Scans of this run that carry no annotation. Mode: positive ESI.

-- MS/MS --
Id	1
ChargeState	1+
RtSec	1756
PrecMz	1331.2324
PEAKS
[673.652,78] | [680.759,100] | [986.521,25]
[1019.406,24] | [1074.038,29] | [1137.163,29]
[1186.535,30] | [1201.111,30] | [1280.275,26]
[1313.062,57]

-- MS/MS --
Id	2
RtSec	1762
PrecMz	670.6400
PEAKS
[369.360,41] | [425.373,18] | [523.565,19]
[583.365,19] | [610.571,18] | [611.500,13]
[612.535,25] | [635.140,21] | [652.708,100]
[653.481,43]

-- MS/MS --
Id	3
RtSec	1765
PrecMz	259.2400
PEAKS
[133.089,43] | [135.156,16] | [147.104,78]
[149.108,28] | [163.110,29] | [175.147,40]
[177.163,24] | [189.149,46] | [203.155,100]
[217.236,22]

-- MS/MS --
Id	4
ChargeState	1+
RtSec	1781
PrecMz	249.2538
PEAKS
[118.135,29] | [132.141,100] | [231.186,9]

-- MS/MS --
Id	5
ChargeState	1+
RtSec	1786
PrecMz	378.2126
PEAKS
[97.106,11] | [99.064,14] | [113.093,14]
[318.195,41] | [319.167,18] | [320.232,12]
[336.327,14] | [343.273,13] | [360.337,100]
[361.360,47]

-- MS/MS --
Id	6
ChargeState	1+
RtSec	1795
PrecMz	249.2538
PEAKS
[118.148,30] | [132.153,100] | [231.238,10]

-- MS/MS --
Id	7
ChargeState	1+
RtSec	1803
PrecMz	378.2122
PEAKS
[99.044,53] | [123.081,100] | [164.108,50]
[216.983,50] | [224.879,46] | [290.252,53]
[318.135,40] | [334.278,44] | [337.135,64]
[360.227,89]

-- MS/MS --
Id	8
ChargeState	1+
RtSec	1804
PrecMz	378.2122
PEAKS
[99.086,18] | [113.136,16] | [318.129,39]
[319.256,22] | [320.091,22] | [336.281,17]
[342.252,20] | [359.413,21] | [360.274,100]
[361.210,93]

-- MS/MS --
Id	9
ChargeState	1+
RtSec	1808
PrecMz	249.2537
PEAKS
[118.127,28] | [132.136,100] | [189.135,2]
[203.217,2] | [207.235,2] | [231.168,9]

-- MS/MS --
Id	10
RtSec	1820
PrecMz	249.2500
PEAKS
[118.085,27] | [132.114,100] | [189.049,3]
[207.096,3] | [231.137,8]

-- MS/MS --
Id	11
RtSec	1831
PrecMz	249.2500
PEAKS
[118.128,28] | [132.142,100] | [231.136,9]

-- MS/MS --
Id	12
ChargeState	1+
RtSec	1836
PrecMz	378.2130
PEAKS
[99.126,18] | [113.103,13] | [115.093,12]
[293.153,15] | [318.197,40] | [319.200,21]
[334.233,10] | [343.137,16] | [360.222,100]
[361.209,61]

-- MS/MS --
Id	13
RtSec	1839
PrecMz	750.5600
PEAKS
[620.464,5] | [665.254,9] | [689.558,6]
[690.343,15] | [692.405,5] | [714.362,5]
[715.415,7] | [732.539,31] | [733.634,8]
[750.557,100]

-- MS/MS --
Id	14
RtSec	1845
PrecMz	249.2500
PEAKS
[118.114,29] | [132.165,100] | [189.166,2]
[203.188,2] | [231.184,10]

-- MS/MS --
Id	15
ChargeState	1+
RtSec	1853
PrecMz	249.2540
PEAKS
[118.138,34] | [132.125,100] | [189.053,3]
[207.197,2] | [231.157,10]

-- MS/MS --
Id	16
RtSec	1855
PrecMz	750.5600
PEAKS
[665.219,32] | [689.852,39] | [690.633,27]
[691.438,17] | [692.376,17] | [706.554,15]
[715.321,26] | [732.113,16] | [732.753,100]
[733.543,45]

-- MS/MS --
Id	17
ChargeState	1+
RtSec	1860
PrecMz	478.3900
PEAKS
[393.192,5] | [418.260,12] | [419.166,14]
[420.213,8] | [421.180,9] | [433.304,7]
[443.276,6] | [460.369,28] | [461.254,32]
[478.386,100]

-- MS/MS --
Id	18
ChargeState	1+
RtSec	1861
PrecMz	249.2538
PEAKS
[118.126,31] | [132.166,100] | [189.102,3]
[231.165,9]

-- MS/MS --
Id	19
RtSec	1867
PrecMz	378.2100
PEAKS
[99.042,23] | [115.137,18] | [248.243,15]
[318.230,45] | [319.161,34] | [334.128,14]
[342.284,18] | [359.685,17] | [360.335,100]
[361.241,43]

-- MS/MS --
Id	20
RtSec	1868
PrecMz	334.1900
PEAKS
[97.064,14] | [99.044,13] | [104.993,14]
[113.059,9] | [157.085,13] | [169.085,11]
[215.128,100] | [274.184,10] | [316.188,17]
[316.275,9]

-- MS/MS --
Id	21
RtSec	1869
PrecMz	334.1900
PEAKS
[109.147,14] | [113.104,20] | [169.125,20]
[215.238,44] | [274.188,33] | [276.240,15]
[298.338,21] | [299.314,14] | [316.273,100]
[317.257,64]

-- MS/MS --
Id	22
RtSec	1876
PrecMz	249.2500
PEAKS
[118.125,26] | [132.158,100] | [189.116,2]
[203.237,2] | [231.123,11]

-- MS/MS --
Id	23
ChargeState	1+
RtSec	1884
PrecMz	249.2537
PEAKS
[118.140,30] | [132.126,100] | [189.176,3]
[231.219,10] | [249.258,17]

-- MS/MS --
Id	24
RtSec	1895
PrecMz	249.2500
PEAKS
[118.143,34] | [132.106,100] | [189.170,2]
[231.135,11]

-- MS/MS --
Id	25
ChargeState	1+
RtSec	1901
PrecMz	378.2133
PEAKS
[99.044,100] | [131.070,45] | [131.831,37]
[145.913,37] | [181.970,37] | [213.979,38]
[276.295,36] | [322.057,38] | [360.234,55]
[360.277,43]

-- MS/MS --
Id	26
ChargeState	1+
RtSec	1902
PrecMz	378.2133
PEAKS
[99.081,12] | [113.105,13] | [293.039,16]
[318.105,39] | [319.168,26] | [336.354,14]
[343.138,17] | [359.403,14] | [360.207,100]
[361.260,45]

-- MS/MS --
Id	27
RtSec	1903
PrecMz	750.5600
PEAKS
[618.593,21] | [665.344,43] | [687.399,19]
[689.824,35] | [690.607,53] | [691.593,33]
[692.557,37] | [715.485,29] | [732.288,100]
[733.041,82]

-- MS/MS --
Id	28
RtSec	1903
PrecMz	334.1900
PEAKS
[97.064,8] | [99.044,10] | [104.992,18]
[123.080,9] | [215.128,100] | [241.272,10]
[274.181,10] | [316.188,16] | [316.227,7]
[334.195,94]

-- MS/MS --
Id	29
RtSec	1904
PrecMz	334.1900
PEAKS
[97.048,16] | [99.128,15] | [169.087,14]
[202.156,18] | [215.126,32] | [274.165,23]
[276.145,20] | [299.262,17] | [316.272,96]
[317.187,100]

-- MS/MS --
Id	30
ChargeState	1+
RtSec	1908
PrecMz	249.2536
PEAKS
[118.103,29] | [132.121,100] | [189.199,3]
[203.091,2] | [231.116,10]

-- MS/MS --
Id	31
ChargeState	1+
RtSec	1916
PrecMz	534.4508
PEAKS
[288.909,35] | [300.910,16] | [304.904,14]
[317.913,12] | [322.915,13] | [347.923,35]
[415.859,27] | [474.872,100] | [475.873,31]
[492.884,21]

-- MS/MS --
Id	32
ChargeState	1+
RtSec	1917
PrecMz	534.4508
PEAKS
[449.183,7] | [474.313,11] | [475.083,10]
[476.163,9] | [477.219,7] | [499.295,8]
[516.406,28] | [517.286,31] | [525.395,10]
[534.457,100]

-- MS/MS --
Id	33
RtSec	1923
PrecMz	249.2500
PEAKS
[118.111,26] | [132.125,100] | [189.116,2]
[203.214,2] | [231.098,11]

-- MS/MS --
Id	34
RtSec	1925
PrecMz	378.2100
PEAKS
[99.070,20] | [115.145,19] | [123.142,16]
[248.231,16] | [292.987,11] | [318.047,46]
[319.198,32] | [320.182,12] | [360.231,100]
[361.240,69]

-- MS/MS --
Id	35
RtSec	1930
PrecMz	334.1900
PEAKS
[97.083,17] | [113.116,16] | [149.062,22]
[215.127,53] | [274.234,30] | [275.075,17]
[276.221,16] | [292.100,17] | [316.188,100]
[317.117,84]

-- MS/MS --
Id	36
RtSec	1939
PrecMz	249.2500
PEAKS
[118.145,28] | [132.112,100] | [231.181,10]

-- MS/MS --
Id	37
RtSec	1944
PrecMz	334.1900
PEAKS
[109.135,21] | [167.209,17] | [171.159,32]
[204.245,16] | [215.203,72] | [274.218,41]
[276.151,32] | [299.323,17] | [316.181,100]
[317.093,88]

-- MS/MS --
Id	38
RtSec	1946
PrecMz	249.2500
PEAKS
[118.146,30] | [132.128,100] | [189.156,3]
[231.217,10]

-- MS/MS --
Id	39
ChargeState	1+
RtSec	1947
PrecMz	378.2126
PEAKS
[99.044,90] | [123.081,98] | [192.778,43]
[280.144,50] | [282.292,51] | [318.167,44]
[318.211,66] | [319.159,63] | [352.236,46]
[360.267,100]

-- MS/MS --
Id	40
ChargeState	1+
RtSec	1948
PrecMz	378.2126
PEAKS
[99.086,15] | [115.152,11] | [248.220,15]
[318.022,21] | [319.020,22] | [320.114,15]
[342.314,10] | [343.281,16] | [360.275,100]
[361.201,47]

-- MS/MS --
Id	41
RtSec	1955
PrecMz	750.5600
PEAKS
[620.446,16] | [665.193,37] | [689.640,21]
[690.389,40] | [691.271,17] | [692.411,33]
[714.418,16] | [732.071,32] | [732.728,100]
[733.511,40]

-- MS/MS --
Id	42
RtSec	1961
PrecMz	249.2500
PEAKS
[118.078,27] | [132.138,100] | [189.099,2]
[203.221,2] | [231.119,10]

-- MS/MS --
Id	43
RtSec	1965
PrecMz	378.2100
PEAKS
[113.098,17] | [115.114,15] | [251.071,16]
[290.234,20] | [318.080,50] | [319.287,32]
[320.293,17] | [343.215,21] | [360.301,100]
[361.282,72]

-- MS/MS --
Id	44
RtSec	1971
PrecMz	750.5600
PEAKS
[620.488,14] | [665.171,23] | [690.219,31]
[691.038,16] | [692.671,14] | [714.345,24]
[715.386,15] | [732.079,27] | [732.738,100]
[733.597,38]

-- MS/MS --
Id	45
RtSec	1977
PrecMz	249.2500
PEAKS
[118.095,27] | [132.116,100] | [231.120,10]

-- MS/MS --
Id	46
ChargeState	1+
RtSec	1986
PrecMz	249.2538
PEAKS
[118.126,30] | [132.132,100] | [189.158,2]
[191.116,2] | [207.108,2] | [231.206,9]

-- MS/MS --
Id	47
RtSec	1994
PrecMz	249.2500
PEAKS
[118.124,28] | [132.126,100] | [189.190,2]
[203.253,2] | [231.141,9]

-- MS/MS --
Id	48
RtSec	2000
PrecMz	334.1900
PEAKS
[99.044,21] | [101.060,15] | [104.992,22]
[113.059,12] | [115.075,12] | [131.070,12]
[215.128,100] | [237.839,11] | [240.870,10]
[316.195,21]

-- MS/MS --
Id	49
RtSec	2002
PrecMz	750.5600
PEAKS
[604.539,16] | [665.285,26] | [689.741,25]
[690.607,41] | [691.601,17] | [692.488,33]
[714.310,23] | [732.120,41] | [732.768,100]
[733.593,34]

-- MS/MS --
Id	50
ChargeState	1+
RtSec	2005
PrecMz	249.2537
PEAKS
[118.102,29] | [132.094,100] | [189.030,3]
[203.214,2] | [207.172,3] | [231.157,10]

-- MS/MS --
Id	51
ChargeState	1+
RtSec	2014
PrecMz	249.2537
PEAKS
[118.105,32] | [132.095,100] | [231.196,10]

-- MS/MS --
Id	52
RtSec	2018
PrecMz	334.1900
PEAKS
[97.064,12] | [99.044,13] | [104.992,18]
[115.075,10] | [131.070,8] | [153.107,8]
[215.128,61] | [316.190,15] | [316.222,8]
[334.192,100]

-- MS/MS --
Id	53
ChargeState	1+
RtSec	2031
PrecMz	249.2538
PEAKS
[118.108,31] | [132.105,100] | [189.157,2]
[191.089,2] | [207.132,2] | [231.183,11]

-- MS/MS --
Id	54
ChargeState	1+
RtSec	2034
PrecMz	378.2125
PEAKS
[99.060,15] | [111.063,12] | [115.093,14]
[293.182,11] | [318.134,35] | [319.162,23]
[342.237,14] | [343.301,15] | [360.247,100]
[361.151,58]

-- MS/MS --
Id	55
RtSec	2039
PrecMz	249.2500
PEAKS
[118.149,25] | [132.138,100] | [231.165,8]

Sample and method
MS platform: LTQ Velos ETD
Sample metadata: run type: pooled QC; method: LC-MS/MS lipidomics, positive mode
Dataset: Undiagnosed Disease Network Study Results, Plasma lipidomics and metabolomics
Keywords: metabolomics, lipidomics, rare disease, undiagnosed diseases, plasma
